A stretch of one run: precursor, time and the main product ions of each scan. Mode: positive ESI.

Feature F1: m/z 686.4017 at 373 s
moz 145.0677 intensity 607, moz 146.0606 intensity 535, moz 168.8981 intensity 453, moz 255.3166 intensity 925, moz 270.1851 intensity 3853, moz 271.1903 intensity 1622, moz 272.2018 intensity 10000, moz 272.2489 intensity 652,
moz 273.2034 intensity 2140, moz 274.1758 intensity 462, moz 294.1873 intensity 544, moz 306.7658 intensity 580, moz 309.1903 intensity 580, moz 335.1529 intensity 589, moz 437.2679 intensity 462, moz 553.0590 intensity 481,
moz 569.4613 intensity 499, moz 654.3357 intensity 571

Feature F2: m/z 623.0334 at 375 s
moz 145.0151 intensity 1829, moz 239.0879 intensity 1829, moz 290.0108 intensity 2124, moz 310.9897 intensity 1799, moz 333.9424 intensity 2124, moz 350.9284 intensity 2094, moz 398.9642 intensity 1858, moz 400.2040 intensity 1799,
moz 413.9724 intensity 4336, moz 435.0637 intensity 1829, moz 477.9947 intensity 2625, moz 478.0617 intensity 1947, moz 503.2237 intensity 2449, moz 540.0042 intensity 7702, moz 541.0046 intensity 2007, moz 558.0050 intensity 2862,
moz 558.0359 intensity 3304, moz 623.0299 intensity 10000

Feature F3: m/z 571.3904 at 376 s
moz 148.0759 intensity 377, moz 162.0518 intensity 560, moz 173.8764 intensity 322, moz 201.1157 intensity 366, moz 235.0851 intensity 416, moz 259.0305 intensity 322, moz 270.1801 intensity 588, moz 272.2028 intensity 1598,
moz 273.2055 intensity 427, moz 274.1751 intensity 421, moz 284.2015 intensity 1775, moz 285.0994 intensity 394, moz 285.2016 intensity 932, moz 288.1956 intensity 10000, moz 296.1840 intensity 405, moz 300.1981 intensity 1060,
moz 335.2767 intensity 405, moz 495.3173 intensity 383

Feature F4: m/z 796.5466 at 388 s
moz 109.1246 intensity 5435, moz 124.0869 intensity 5276, moz 198.8888 intensity 3938, moz 202.1088 intensity 5670, moz 269.0981 intensity 5358, moz 301.1681 intensity 4253, moz 313.1837 intensity 4017, moz 361.9420 intensity 4647,
moz 371.2208 intensity 4570, moz 390.2327 intensity 5041, moz 396.9210 intensity 4017, moz 408.1316 intensity 4253, moz 413.2881 intensity 4805, moz 434.2254 intensity 4176, moz 522.1391 intensity 4964, moz 587.0168 intensity 4570,
moz 656.1306 intensity 4570, moz 796.5488 intensity 10000

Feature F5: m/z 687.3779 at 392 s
moz 97.1073 intensity 1307, moz 169.1358 intensity 834, moz 205.9593 intensity 913, moz 227.0775 intensity 977, moz 282.2789 intensity 1385, moz 293.1162 intensity 945, moz 317.1401 intensity 1039, moz 323.1578 intensity 1481,
moz 335.1499 intensity 1969, moz 336.1530 intensity 2268, moz 353.1588 intensity 2300, moz 354.1639 intensity 1354, moz 409.1910 intensity 10000, moz 410.0781 intensity 834, moz 410.1941 intensity 2410, moz 410.9843 intensity 961,
moz 413.2581 intensity 1118, moz 685.3667 intensity 992

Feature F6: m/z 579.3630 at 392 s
moz 86.0947 intensity 1327, moz 169.8785 intensity 1345, moz 186.1346 intensity 1234, moz 241.1460 intensity 1028, moz 252.2651 intensity 1271, moz 282.1398 intensity 1644, moz 282.2792 intensity 6450, moz 288.1178 intensity 1121,
moz 298.2152 intensity 2878, moz 299.1613 intensity 1514, moz 300.2868 intensity 1664, moz 301.1766 intensity 10000, moz 302.1856 intensity 2822, moz 357.2269 intensity 1215, moz 409.1930 intensity 1066, moz 458.2813 intensity 1103,
moz 520.4604 intensity 1345, moz 577.3985 intensity 2673

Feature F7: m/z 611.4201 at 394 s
moz 106.0198 intensity 430, moz 110.0590 intensity 458, moz 143.0942 intensity 430, moz 164.0581 intensity 430, moz 184.0682 intensity 473, moz 215.2097 intensity 444, moz 232.8316 intensity 587, moz 274.8383 intensity 666,
moz 282.2795 intensity 967, moz 298.2176 intensity 10000, moz 299.2217 intensity 2615, moz 314.2096 intensity 5903, moz 315.2116 intensity 2815, moz 315.7218 intensity 473, moz 354.2459 intensity 458, moz 412.2947 intensity 437,
moz 467.2609 intensity 451, moz 503.2850 intensity 451

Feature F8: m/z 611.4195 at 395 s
moz 89.8815 intensity 400, moz 140.9267 intensity 318, moz 160.0775 intensity 292, moz 191.0151 intensity 369, moz 249.1569 intensity 359, moz 282.2797 intensity 477, moz 292.8301 intensity 297, moz 296.2003 intensity 564,
moz 296.2416 intensity 333, moz 298.2159 intensity 9546, moz 299.2194 intensity 2517, moz 309.1758 intensity 303, moz 312.1996 intensity 349, moz 313.2407 intensity 446, moz 314.2102 intensity 10000, moz 315.2128 intensity 1836,
moz 415.3680 intensity 369, moz 567.2567 intensity 359

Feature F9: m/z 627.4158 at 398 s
moz 151.0148 intensity 756, moz 182.1641 intensity 696, moz 184.1090 intensity 732, moz 222.7550 intensity 744, moz 243.1444 intensity 767, moz 257.1494 intensity 886, moz 282.2787 intensity 1700, moz 282.3203 intensity 720,
moz 283.2801 intensity 732, moz 289.0703 intensity 709, moz 313.9517 intensity 897, moz 314.2100 intensity 10000, moz 315.2160 intensity 3896, moz 316.2194 intensity 791, moz 321.1637 intensity 1122, moz 331.1890 intensity 1547,
moz 379.1416 intensity 779, moz 385.1648 intensity 720

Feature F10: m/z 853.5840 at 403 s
moz 117.0926 intensity 2208, moz 118.0903 intensity 1277, moz 137.0832 intensity 1022, moz 291.2132 intensity 1186, moz 292.2182 intensity 1040, moz 298.0269 intensity 1003, moz 334.2105 intensity 1168, moz 380.2333 intensity 931,
moz 387.0391 intensity 876, moz 458.1958 intensity 894, moz 521.2631 intensity 1058, moz 522.2802 intensity 894, moz 562.8292 intensity 839, moz 598.2585 intensity 839, moz 604.6302 intensity 967, moz 735.1087 intensity 985,
moz 850.6571 intensity 839, moz 853.5859 intensity 10000

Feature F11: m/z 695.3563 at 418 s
moz 137.0996 intensity 1827, moz 171.1400 intensity 1586, moz 189.0123 intensity 1693, moz 190.8972 intensity 1882, moz 251.0481 intensity 2124, moz 319.2321 intensity 1990, moz 323.2117 intensity 1666, moz 342.3601 intensity 1613,
moz 358.1366 intensity 1720, moz 368.0644 intensity 1613, moz 369.2437 intensity 2205, moz 376.2435 intensity 1909, moz 377.2302 intensity 1586, moz 455.1122 intensity 1774, moz 525.2278 intensity 10000, moz 526.2274 intensity 2285,
moz 543.2942 intensity 1774, moz 695.3558 intensity 2581

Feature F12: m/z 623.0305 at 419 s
moz 133.0864 intensity 2350, moz 246.9280 intensity 2127, moz 254.1108 intensity 2095, moz 282.2766 intensity 2572, moz 289.9440 intensity 2383, moz 312.2327 intensity 4001, moz 327.3347 intensity 8192, moz 328.2631 intensity 3684,
moz 328.3405 intensity 2191, moz 351.2482 intensity 2508, moz 351.9564 intensity 2541, moz 393.9726 intensity 2508, moz 455.9786 intensity 3367, moz 475.9896 intensity 4444, moz 477.9862 intensity 2794, moz 540.0072 intensity 8414,
moz 558.0151 intensity 5527, moz 623.0316 intensity 10000

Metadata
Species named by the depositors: Homo sapiens
Instrument: maXis
Study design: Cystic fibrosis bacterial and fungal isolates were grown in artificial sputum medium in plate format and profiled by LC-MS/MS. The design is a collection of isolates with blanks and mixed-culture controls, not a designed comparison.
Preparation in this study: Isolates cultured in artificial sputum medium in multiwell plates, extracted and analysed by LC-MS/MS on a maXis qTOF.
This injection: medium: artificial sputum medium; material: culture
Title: CF Strains ASM Media
